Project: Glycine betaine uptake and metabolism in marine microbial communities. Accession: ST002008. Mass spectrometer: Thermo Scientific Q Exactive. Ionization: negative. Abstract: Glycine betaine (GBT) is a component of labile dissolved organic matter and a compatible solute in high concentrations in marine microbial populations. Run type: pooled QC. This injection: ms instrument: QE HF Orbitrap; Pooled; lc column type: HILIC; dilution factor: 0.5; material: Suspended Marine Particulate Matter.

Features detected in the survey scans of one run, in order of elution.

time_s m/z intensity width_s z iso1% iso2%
325 560.8767 1.3e5 7 - - -
325 154.0866 1.3e5 20 - - -
326 61.0167 3.0e5 76 - - -
326 239.1400 1.3e5 11 - - -
326 105.9348 1.0e5 14 - - -
326 199.0365 8.3e4 7 - - -
327 60.9668 4.9e5 6 - - -
327 61.0174 2.6e5 4 - - -
327 180.0933 2.0e5 35 - - -
328 134.0463 5.2e5 26 - - -
330 60.9733 2.1e5 10 - - -
331 61.0359 3.2e5 39 - - -
331 146.0240 9.1e4 11 - - -
332 65.0134 3.8e5 6 - - -
332 61.0042 2.8e5 16 - - -
332 68.0130 2.3e5 7 - - -
332 61.0103 1.8e5 11 - - -
333 194.9054 1.6e5 20 - - -
334 150.0664 2.0e5 9 - - -
338 95.9830 2.0e5 24 - - -
339 560.8767 1.2e5 10 - - -
340 114.9350 5.5e5 4 - - -
340 136.0507 3.2e5 7 - - -
340 110.0349 2.1e5 7 - - -
340 95.9790 1.0e5 29 - - -
341 294.9039 1.1e5 11 - - -
342 186.0780 3.4e5 11 - - -
342 163.0617 3.1e5 8 - - -
344 228.0233 2.1e5 59 - - -
344 115.0391 8.6e4 11 - - -
346 60.9668 4.7e5 10 - - -
346 61.0030 4.7e5 6 - - -
346 140.9646 1.2e5 11 - - -
346 146.9651 1.0e5 7 - - -
346 146.0238 1.0e5 11 - - -
347 61.0173 3.2e5 8 - - -
347 61.0095 1.5e5 16 - - -
347 154.0866 1.2e5 10 - - -
348 131.0353 2.9e5 22 - - -
348 149.0460 1.3e5 6 - - -
348 107.0370 1.2e5 11 - - -
351 61.0271 2.7e5 27 - - -
351 124.0506 1.8e5 19 - - -
351 162.0665 1.3e5 7 - - -
352 239.1400 1.2e5 28 - - -
352 141.0003 1.0e5 5 - - -
354 183.9738 4.7e5 20 - - -
354 172.0068 2.0e5 18 - - -
356 146.9650 1.3e5 10 - - -
356 336.3277 1.3e5 19 - - -
356 140.9648 1.0e5 5 - - -
356 100.0393 8.1e4 5 - - -
357 246.9303 1.1e5 8 - - -
358 111.0189 1.6e5 41 - - -
359 171.0669 5.4e5 6 - - -
359 118.0400 5.3e5 5 - - -
359 157.0512 5.2e5 5 - - -
359 133.0510 4.9e5 13 - - -
359 159.0667 4.5e5 9 - - -
359 134.0351 4.0e5 6 - - -
359 148.0508 3.2e5 4 - - -
359 137.9396 1.4e5 44 - - -
360 84.0079 2.0e5 25 - - -
361 325.1848 9.7e4 10 - - -
366 154.0866 1.4e5 12 - - -
366 105.9348 1.2e5 10 - - -
369 61.0045 1.8e5 8 - - -
370 146.0238 1.4e5 13 - - -
371 311.1692 1.4e5 41 - - -
372 560.8756 1.2e5 11 - - -
373 193.0502 2.0e5 56 - - -
373 129.0911 1.2e5 33 - - -
374 60.9781 1.9e5 25 - - -
374 325.1847 8.9e4 8 - - -
375 135.9442 3.2e5 57 - - -
375 60.9738 1.7e5 16 - - -
375 285.0163 1.3e5 22 - - -
375 61.0107 1.2e5 7 - - -
378 61.0169 2.6e5 22 - - -
379 120.0556 4.4e5 5 - - -
379 92.0242 3.8e5 4 - - -
379 123.0554 3.5e5 5 - - -
379 171.0669 3.3e5 6 - - -
379 139.0583 2.9e5 21 - - -
379 107.0433 2.9e5 8 - - -
379 122.0349 2.3e5 3 - - -
379 138.0663 2.0e5 7 - - -
379 177.0775 1.4e5 11 - - -
379 112.9845 1.1e5 14 - - -
379 219.0440 1.0e5 7 - - -
379 171.1020 7.8e4 8 - - -
380 61.0023 3.2e5 10 - - -
380 68.0130 2.7e5 24 - - -
380 131.0353 2.6e5 6 - - -
380 114.0186 1.8e5 17 - - -
381 61.0266 2.4e5 12 - - -
381 239.1400 1.4e5 40 - - -
382 65.9972 1.9e5 18 - - -
382 154.0865 1.5e5 33 - - -
382 92.0494 1.3e5 62 - - -
383 96.0080 1.2e5 8 - - -
384 141.0005 1.1e5 28 - - -
385 121.0509 4.3e5 8 - - -
385 159.0669 2.1e5 12 - - -
385 175.0619 1.8e5 6 - - -
385 99.0188 1.4e5 30 - - -
389 61.0270 3.4e5 50 - - -
389 60.9573 2.2e5 9 - - -
389 61.9986 1.9e5 13 - - -
390 129.0911 1.5e5 24 - - -
390 99.9246 9.3e4 8 - - -
391 214.0803 2.3e5 36 - - -
392 96.9687 1.2e5 6 - - -
393 147.0667 2.3e5 12 - - -
393 112.9981 1.4e5 67 - - -
395 336.3274 9.0e4 5 - - -
397 100.9845 2.3e5 19 - - -
399 146.9650 1.4e5 14 - - -
399 166.9567 1.2e5 9 - - -
400 114.0185 1.8e5 17 - - -
400 294.9037 1.1e5 20 - - -
400 222.9146 9.0e4 12 - - -
401 163.0617 5.4e5 6 - - -
401 105.0446 5.1e5 7 - - -
401 136.0506 4.8e5 5 - - -
401 148.0507 4.4e5 5 - - -
401 110.0348 4.3e5 6 - - -
401 133.0510 4.2e5 6 - - -
401 81.0446 4.1e5 5 - - -
401 157.0511 3.6e5 7 - - -
401 111.0553 3.5e5 7 - - -
401 130.0401 3.3e5 4 - - -
401 124.0505 3.1e5 5 - - -
401 107.0241 2.8e5 6 - - -
401 171.0669 2.5e5 5 - - -
401 162.0666 2.2e5 5 - - -
401 61.9983 1.9e5 11 - - -
401 99.0189 1.8e5 7 - - -
403 61.0038 4.8e5 6 - - -
404 165.0186 3.0e5 102 - - -
406 61.0093 1.7e5 7 - - -
407 114.9351 4.9e5 8 - - -
408 138.0187 1.6e5 41 - - -
409 228.9318 2.6e5 20 - - -
409 96.9686 8.9e4 6 - - -
410 166.9565 1.0e5 7 - - -
412 156.9422 1.2e5 7 - - -
412 102.0549 1.3e5 9 - - -
412 115.0390 1.0e5 9 - - -
413 80.0106 1.6e5 129 - - -
414 60.9787 2.6e5 64 - - -
415 126.9970 2.2e5 5 - - -
415 141.0006 8.7e4 10 - - -
415 208.0611 7.4e4 7 - - -
417 159.0668 2.9e5 17 - - -
418 114.9351 5.2e5 10 - - -
418 137.9397 1.6e5 26 - - -
420 61.0166 3.7e5 13 - - -
420 157.0512 2.7e5 13 - - -
420 147.0667 2.0e5 32 - - -
421 60.9566 3.5e5 9 - - -
421 101.0597 2.2e5 29 - - -
421 112.9981 9.5e4 8 - - -
422 126.9970 3.5e5 6 - - -
422 311.1691 1.1e5 10 - - -
423 108.0192 1.4e5 8 - - -
424 114.9351 5.4e5 11 - - -
424 146.0238 1.5e5 14 - - -
425 65.0134 5.0e5 8 - - -
425 92.0243 4.8e5 4 - - -
425 60.9667 4.5e5 11 - - -
425 120.0557 3.6e5 5 - - -
425 105.0447 3.3e5 24 - - -
425 150.0665 3.2e5 14 - - -
425 148.0507 3.0e5 11 - - -
425 171.0669 2.9e5 12 - - -
425 186.0780 2.8e5 12 - - -
425 111.0553 2.4e5 19 - - -
425 124.0506 2.3e5 18 - - -
425 99.0189 2.2e5 6 - - -
425 110.0348 2.1e5 16 - - -
425 65.9972 2.0e5 9 - - -
425 173.0825 1.6e5 9 - - -
425 107.0240 1.3e5 18 - - -
426 117.9276 3.1e5 6 - - -
426 194.9054 2.6e5 9 - - -
426 99.9247 1.3e5 9 - - -
427 239.1401 1.3e5 5 - - -
427 186.9653 1.0e5 8 - - -
428 126.9862 2.0e5 21 - - -
428 144.9569 8.5e4 7 - - -
429 126.9971 4.3e5 7 - - -
429 228.0136 1.8e5 13 - - -
429 106.9797 9.7e4 13 - - -
430 123.9010 2.6e5 18 - - -
430 103.9978 8.0e4 11 - - -
432 79.9562 1.2e5 18 - - -
433 61.0033 3.3e5 18 - - -
433 238.1276 1.0e5 10 - - -
434 138.0663 1.7e5 16 - - -
